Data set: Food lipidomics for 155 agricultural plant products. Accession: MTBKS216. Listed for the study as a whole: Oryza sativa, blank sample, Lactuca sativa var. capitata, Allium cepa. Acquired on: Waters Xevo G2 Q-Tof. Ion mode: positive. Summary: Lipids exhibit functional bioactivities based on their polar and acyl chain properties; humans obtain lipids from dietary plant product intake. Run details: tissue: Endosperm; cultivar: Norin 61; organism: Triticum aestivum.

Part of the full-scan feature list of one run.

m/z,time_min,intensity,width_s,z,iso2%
391.280,2.55,1.2e3,3,-,-
101.061,2.55,7.0e2,4,-,-
336.325,2.55,6.9e2,6,-,-
304.259,2.55,6.9e2,4,-,-
241.146,2.55,6.2e2,4,-,-
146.978,2.55,5.9e2,3,-,-
667.566,2.56,1.1e3,3,-,-
332.274,2.56,8.8e2,3,-,-
195.099,2.56,7.7e2,4,-,-
369.239,2.58,1.6e3,5,-,-
271.276,2.59,1.4e3,8,-,-
269.247,2.59,1.1e3,4,-,-
225.148,2.59,7.1e2,11,-,-
674.466,2.59,7.0e2,3,-,-
218.140,2.59,6.1e2,5,-,-
269.175,2.59,6.6e2,4,-,-
251.187,2.60,1.1e3,4,-,-
139.049,2.60,1.0e3,11,-,-
304.180,2.60,7.7e2,2,-,-
251.127,2.60,6.3e2,3,-,-
260.148,2.60,9.8e2,9,-,-
253.145,2.60,1.0e3,5,-,-
211.098,2.61,8.6e2,7,-,-
267.127,2.61,7.9e2,6,-,-
209.150,2.61,6.2e2,3,-,-
445.331,2.61,1.4e3,3,1,-
121.123,2.61,9.5e2,8,-,-
165.093,2.61,9.0e2,4,-,-
257.208,2.61,6.2e2,3,-,-
227.199,2.61,5.9e2,2,-,-
304.175,2.62,6.5e2,1,-,-
245.139,2.62,7.4e2,7,-,-
215.126,2.62,6.6e2,7,-,-
271.283,2.63,7.3e2,4,-,-
274.168,2.64,9.8e2,9,-,-
284.290,2.64,7.8e2,4,-,-
253.140,2.64,6.3e2,3,-,-
304.259,2.64,6.2e2,3,-,-
251.188,2.65,9.7e2,4,-,-
218.136,2.65,9.4e2,4,-,-
272.154,2.65,7.5e2,4,-,-
185.114,2.65,7.1e2,3,-,-
181.083,2.65,6.1e2,4,-,-
205.086,2.66,1.6e3,8,-,-
185.118,2.66,1.3e3,11,-,-
201.112,2.66,9.3e2,6,-,-
318.195,2.66,7.3e2,4,-,-
293.178,2.66,7.2e2,5,-,-
735.571,2.67,1.0e3,3,-,-
375.325,2.68,1.0e3,3,-,-
227.091,2.68,7.1e2,5,-,-
139.041,2.68,6.9e2,5,-,-
195.102,2.68,6.8e2,4,-,-
363.306,2.68,6.3e2,4,-,-
395.255,2.68,1.7e3,4,1,-
358.298,2.68,1.3e3,5,-,-
129.096,2.68,1.2e3,1,-,-
197.117,2.68,8.8e2,13,-,-
394.324,2.69,1.0e3,1,-,-
171.100,2.69,8.2e2,5,-,-
270.276,2.69,9.0e2,4,-,-
237.148,2.69,9.0e2,5,-,-
246.166,2.69,7.0e2,1,-,-
384.354,2.69,6.5e2,3,-,-
129.107,2.69,6.3e2,1,-,-
201.120,2.69,6.2e2,1,-,-
269.172,2.70,1.2e3,5,-,-
269.245,2.70,1.1e3,3,-,-
255.158,2.70,1.1e3,4,-,-
169.122,2.70,5.9e2,4,-,-
279.187,2.70,5.8e2,2,-,-
146.980,2.70,9.5e2,8,-,-
193.144,2.70,6.3e2,4,-,-
304.172,2.70,6.0e2,4,-,-
211.095,2.70,9.1e2,7,-,-
384.341,2.71,8.8e2,4,-,-
338.338,2.71,8.4e2,2,-,-
269.248,2.71,8.5e2,2,-,-
253.141,2.71,7.4e2,3,-,-
283.155,2.71,7.0e2,8,-,-
244.154,2.72,8.7e2,9,-,-
179.107,2.72,8.6e2,6,-,-
255.151,2.72,7.6e2,4,-,-
304.179,2.72,6.1e2,3,-,-
134.117,2.72,5.9e2,2,-,-
213.113,2.72,1.3e3,7,-,-
187.096,2.72,1.2e3,4,-,-
227.162,2.72,7.2e2,1,-,-
269.252,2.73,1.2e3,3,-,-
260.148,2.73,1.1e3,7,-,-
185.079,2.73,1.0e3,5,-,-
225.152,2.73,9.6e2,2,-,-
246.169,2.73,7.9e2,4,-,-
271.188,2.73,6.2e2,2,-,-
267.157,2.73,1.2e3,2,-,-
130.160,2.73,7.6e2,3,-,-
181.086,2.73,6.6e2,10,-,-
271.155,2.73,6.5e2,2,-,-
257.141,2.73,6.2e2,9,-,-
271.274,2.74,1.2e3,6,-,-
171.103,2.74,1.1e3,1,-,-
209.117,2.74,9.8e2,16,-,-
199.097,2.74,7.7e2,4,-,-
566.385,2.74,7.3e2,3,-,-
385.343,2.74,6.6e2,3,-,-
285.168,2.74,6.6e2,4,-,-
253.176,2.74,6.3e2,6,-,-
217.109,2.74,7.6e2,3,-,-
127.114,2.74,7.0e2,5,-,-
319.192,2.74,5.9e2,2,-,-
188.957,2.74,1.7e3,5,-,-
171.149,2.74,1.2e3,19,-,-
195.137,2.74,1.0e3,2,-,-
255.166,2.74,9.4e2,3,-,-
165.090,2.74,6.5e2,4,-,-
255.122,2.74,6.5e2,3,-,-
303.229,2.75,1.1e3,3,-,-
115.075,2.75,7.5e2,6,-,-
125.094,2.75,6.7e2,2,-,-
293.174,2.75,6.1e2,6,-,-
197.117,2.75,1.3e3,7,1,-
213.147,2.75,1.2e3,2,-,-
267.149,2.75,1.1e3,3,-,-
139.046,2.75,9.4e2,7,-,-
269.141,2.75,8.1e2,7,-,-
127.074,2.75,7.8e2,4,-,-
195.100,2.75,6.7e2,3,-,-
599.443,2.75,6.1e2,2,-,-
384.352,2.76,1.6e3,2,-,-
245.140,2.76,1.4e3,7,-,-
299.273,2.76,1.3e3,2,-,-
139.075,2.76,8.1e2,9,-,-
197.155,2.76,7.6e2,6,-,-
173.080,2.76,6.4e2,4,-,-
285.175,2.76,6.4e2,3,-,-
151.111,2.76,6.1e2,3,-,-
139.052,2.76,6.1e2,4,-,-
227.197,2.76,6.0e2,4,-,-
260.152,2.76,1.1e3,3,-,-
171.145,2.76,9.7e2,4,-,-
119.091,2.76,6.5e2,1,-,-
183.101,2.77,1.8e3,36,-,-
427.360,2.77,1.7e3,4,-,-
267.154,2.77,1.3e3,2,-,-
394.217,2.77,6.0e2,3,-,-
211.130,2.77,1.6e3,3,-,-
244.192,2.77,1.6e3,4,-,-
191.141,2.77,1.5e3,2,-,-
209.156,2.77,1.5e3,2,-,-
141.092,2.77,1.0e3,9,-,-
226.183,2.77,9.9e2,4,-,-
211.169,2.77,9.6e2,4,-,-
169.124,2.77,7.9e2,4,-,-
295.198,2.77,7.7e2,2,-,-
244.152,2.77,7.2e2,3,-,-
241.216,2.77,6.8e2,5,-,-
274.162,2.77,6.7e2,2,-,-
195.105,2.77,6.4e2,4,-,-
218.137,2.77,5.8e2,4,-,-
338.341,2.78,1.3e3,3,-,-
193.160,2.78,9.6e2,3,-,-
270.243,2.78,9.5e2,3,-,-
213.150,2.78,7.3e2,6,-,-
284.292,2.78,6.7e2,3,-,-
271.151,2.78,6.0e2,7,-,-
129.098,2.79,1.3e3,3,-,-
239.130,2.79,1.3e3,3,-,-
111.078,2.80,1.0e3,1,-,-
419.313,2.80,8.0e2,7,-,-
179.103,2.80,6.9e2,4,-,-
251.184,2.80,1.0e3,4,-,-
130.155,2.80,7.7e2,5,-,-
211.097,2.80,7.6e2,2,-,-
201.111,2.81,1.4e3,5,-,-
269.248,2.81,1.0e3,5,-,-
288.187,2.81,8.8e2,4,-,-
241.146,2.81,8.3e2,3,-,-
299.256,2.81,7.2e2,6,-,-
239.125,2.81,9.3e2,5,-,-
125.060,2.81,6.6e2,2,-,-
115.077,2.81,6.2e2,4,-,-
318.183,2.81,6.1e2,2,-,-
244.156,2.82,8.0e2,3,-,-
171.100,2.82,7.8e2,3,-,-
146.980,2.82,6.4e2,3,-,-
213.111,2.82,1.1e3,6,-,-
253.144,2.82,8.4e2,6,-,-
123.116,2.82,8.1e2,2,-,-
181.124,2.82,6.2e2,2,-,-
190.954,2.83,1.7e3,2,-,-
255.161,2.83,1.4e3,5,-,-
229.148,2.83,1.2e3,3,-,-
338.340,2.83,1.2e3,4,-,-
137.097,2.83,9.0e2,6,-,-
269.135,2.83,8.9e2,2,-,-
392.281,2.83,6.0e2,3,-,-
199.169,2.83,8.9e2,3,-,-
392.287,2.83,6.7e2,6,-,-
113.061,2.83,6.5e2,11,-,-
239.167,2.83,6.1e2,1,-,-
153.091,2.84,7.8e2,15,-,-
199.134,2.84,6.5e2,4,-,-
251.128,2.84,1.3e3,2,-,-
115.074,2.84,9.3e2,2,-,-
299.260,2.84,8.0e2,2,-,-
215.130,2.84,7.8e2,3,-,-
302.191,2.84,6.3e2,2,-,-
284.288,2.85,8.5e2,4,-,-
230.144,2.85,1.3e3,1,-,-
157.086,2.85,1.1e3,5,-,-
234.130,2.85,6.5e2,3,-,-
253.143,2.86,1.3e3,3,-,-
262.168,2.86,8.5e2,4,-,-
288.182,2.86,7.8e2,2,-,-
274.165,2.86,6.7e2,2,-,-
311.291,2.86,6.3e2,3,-,-
246.135,2.86,6.0e2,2,-,-
225.113,2.86,1.1e3,5,-,-
239.158,2.86,8.8e2,3,-,-
229.144,2.87,1.4e3,26,-,-
518.401,2.87,8.7e2,4,-,-
258.166,2.87,6.9e2,2,-,-
155.070,2.87,6.9e2,2,-,-
262.163,2.88,1.0e3,8,-,-
251.179,2.88,9.0e2,2,-,-
119.087,2.88,7.9e2,3,-,-
165.090,2.88,6.0e2,7,-,-
109.099,2.88,5.9e2,2,-,-
211.096,2.88,7.9e2,6,-,-
169.122,2.88,7.8e2,3,-,-
237.153,2.88,6.6e2,6,-,-
151.091,2.88,5.8e2,2,-,-
256.156,2.89,9.2e2,2,-,-
334.308,2.89,7.5e2,9,-,-
421.368,2.89,1.3e3,3,-,-
269.246,2.89,1.2e3,4,-,-
127.076,2.89,6.1e2,8,-,-
215.123,2.90,1.1e3,4,-,-
338.346,2.90,9.8e2,2,-,-
447.285,2.90,9.3e2,4,-,-
239.123,2.90,8.6e2,4,-,-
197.118,2.90,7.9e2,3,-,-
392.298,2.90,6.6e2,7,-,-
167.071,2.91,1.3e3,4,-,-
253.181,2.91,7.5e2,8,-,-
207.099,2.91,7.3e2,4,-,-
311.295,2.91,7.3e2,6,-,-
483.356,2.92,1.5e3,3,1,-
379.336,2.92,1.1e3,4,-,-
237.111,2.92,8.0e2,6,-,-
408.306,2.92,6.3e2,4,-,-
121.101,2.92,5.9e2,5,-,-
251.186,2.93,1.2e3,3,-,-
409.311,2.93,1.1e3,3,-,-
193.123,2.93,9.0e2,7,-,-
427.327,2.93,8.0e2,7,-,-
309.227,2.93,7.4e2,5,-,-
193.157,2.93,6.3e2,5,-,-
190.959,2.95,1.5e3,14,-,-
271.276,2.95,6.6e2,6,-,-
234.130,2.95,6.0e2,4,-,-
195.136,2.96,1.2e3,6,-,-
255.159,2.96,9.8e2,11,-,-
187.097,2.96,6.2e2,10,-,-
288.183,2.96,1.6e3,4,-,-
141.090,2.96,9.6e2,7,-,-
197.156,2.96,7.7e2,5,-,-
241.146,2.96,7.7e2,6,-,-
193.120,2.96,7.3e2,4,-,-
179.107,2.96,7.2e2,10,-,-
267.145,2.96,6.3e2,4,-,-
111.083,2.96,5.9e2,6,-,-
111.080,2.97,1.2e3,5,-,-
589.413,2.97,8.7e2,2,-,-
269.139,2.97,8.4e2,9,-,-
213.151,2.97,8.3e2,6,-,-
185.083,2.99,1.4e3,3,-,-
260.150,2.99,1.3e3,5,-,-
796.552,2.99,9.7e2,4,-,-
199.097,2.99,8.7e2,9,-,-
181.120,2.99,6.4e2,3,-,-
173.084,2.99,6.3e2,5,-,-
109.102,2.99,5.9e2,3,-,-
201.113,2.99,1.5e3,11,-,-
255.124,2.99,7.3e2,3,-,-
299.253,2.99,6.7e2,3,-,-
225.150,3.00,1.0e3,3,-,-
241.107,3.00,9.5e2,2,-,-
239.127,3.00,9.3e2,4,-,-
338.338,3.00,8.1e2,4,-,-
253.178,3.00,5.8e2,4,-,-
253.145,3.00,8.8e2,12,-,-
783.471,3.00,8.6e2,2,-,-
244.155,3.00,7.3e2,11,-,-
146.981,3.00,7.2e2,6,-,-
269.178,3.00,7.1e2,4,-,-
155.107,3.01,1.5e3,35,-,-
267.159,3.01,1.0e3,3,-,-
245.132,3.01,1.0e3,2,-,-
288.178,3.01,9.1e2,8,-,-
805.451,3.01,6.6e2,1,-,-
171.099,3.01,1.1e3,2,1,-
274.169,3.01,7.8e2,1,-,-
243.125,3.01,7.6e2,7,-,-
246.177,3.01,7.5e2,3,-,-
227.203,3.01,7.4e2,14,-,-
262.166,3.01,7.0e2,5,-,-
318.192,3.01,6.6e2,8,-,-
413.270,3.02,7.9e2,2,-,-
127.114,3.02,6.7e2,1,-,-
241.138,3.02,1.2e3,2,1,-
123.083,3.02,9.8e2,2,-,-
185.080,3.02,6.9e2,3,-,-
157.086,3.02,1.2e3,5,-,-
260.147,3.02,1.1e3,4,-,-
255.192,3.02,9.0e2,2,-,-
205.086,3.03,1.2e3,16,-,-
629.406,3.03,7.2e2,2,1,-
257.138,3.03,6.3e2,5,-,-
209.117,3.03,9.4e2,4,-,-
419.313,3.03,8.9e2,8,-,-
229.108,3.03,6.9e2,2,-,-
225.111,3.04,1.1e3,3,-,-
151.098,3.04,8.4e2,5,-,-
269.172,3.04,6.8e2,2,-,-
502.408,3.04,6.4e2,3,-,-
237.150,3.04,6.2e2,8,-,-
269.243,3.04,5.9e2,2,-,-
111.082,3.04,1.0e3,6,-,-
101.060,3.04,1.0e3,2,-,-
318.187,3.04,6.2e2,5,-,-
195.138,3.05,7.8e2,5,-,-
607.428,3.05,7.6e2,2,-,-
114.090,3.05,7.4e2,3,-,-
237.181,3.05,6.0e2,2,-,-
139.048,3.05,1.2e3,9,-,-
255.156,3.06,9.4e2,3,-,-
155.071,3.06,8.0e2,2,-,-
167.073,3.06,6.9e2,5,-,-
215.127,3.06,1.3e3,1,-,-
267.154,3.06,1.3e3,3,-,-
239.128,3.06,1.2e3,6,-,-
359.316,3.06,1.2e3,3,-,-
134.117,3.06,6.0e2,2,-,-
107.069,3.06,5.8e2,2,-,-
171.149,3.06,1.2e3,46,-,-
260.150,3.06,1.1e3,10,-,-
246.169,3.06,8.8e2,11,-,-
201.108,3.06,8.6e2,3,-,-
123.115,3.06,6.3e2,2,-,-
304.181,3.06,5.9e2,7,-,-
228.192,3.07,1.4e3,2,-,-
144.983,3.07,1.2e3,23,-,-
425.305,3.07,1.2e3,5,-,-
255.159,3.07,9.7e2,4,-,-
199.099,3.07,6.7e2,3,-,-
384.341,3.07,6.5e2,4,-,-
229.142,3.08,1.4e3,2,-,-
283.152,3.08,8.1e2,6,-,-
119.088,3.08,8.1e2,6,-,-
269.249,3.08,7.5e2,17,-,-
167.106,3.08,1.3e3,7,-,-
255.197,3.08,1.1e3,2,-,-
181.083,3.08,8.0e2,3,-,-
139.078,3.09,6.5e2,3,-,-
255.193,3.09,6.3e2,7,-,-
225.143,3.10,1.0e3,2,-,-
171.099,3.10,1.0e3,3,-,-
311.299,3.10,8.6e2,4,-,-
241.143,3.10,6.5e2,3,-,-
190.958,3.11,1.6e3,27,-,-
209.115,3.11,6.4e2,7,-,-
271.146,3.11,6.2e2,3,-,-
272.143,3.11,7.3e2,3,-,-
255.127,3.11,6.2e2,7,-,-
197.120,3.12,8.2e2,8,-,-
139.053,3.12,7.9e2,4,-,-
170.094,3.12,7.5e2,4,-,-
288.183,3.12,6.4e2,13,-,-
188.959,3.14,1.7e3,55,-,-
975.646,3.14,1.3e3,5,-,-
271.157,3.14,5.8e2,9,-,-
213.112,3.15,1.1e3,14,-,-
255.233,3.15,5.8e2,4,-,-
195.130,3.16,1.4e3,4,-,-
258.124,3.16,8.8e2,4,-,-
213.149,3.16,8.5e2,14,-,-
199.095,3.16,7.0e2,9,-,-
244.153,3.16,6.8e2,9,-,-
975.619,3.16,6.2e2,5,-,-
979.593,3.17,1.7e3,4,1,-
193.144,3.17,8.5e2,14,-,-
181.122,3.17,5.9e2,6,-,-
129.103,3.18,9.4e2,53,-,-
150.026,3.18,7.4e2,4,-,-
430.248,3.18,6.6e2,4,-,-
171.098,3.19,7.5e2,4,-,-
311.292,3.19,6.7e2,6,-,-
197.113,3.19,6.6e2,5,-,-
195.139,3.19,6.3e2,12,-,-
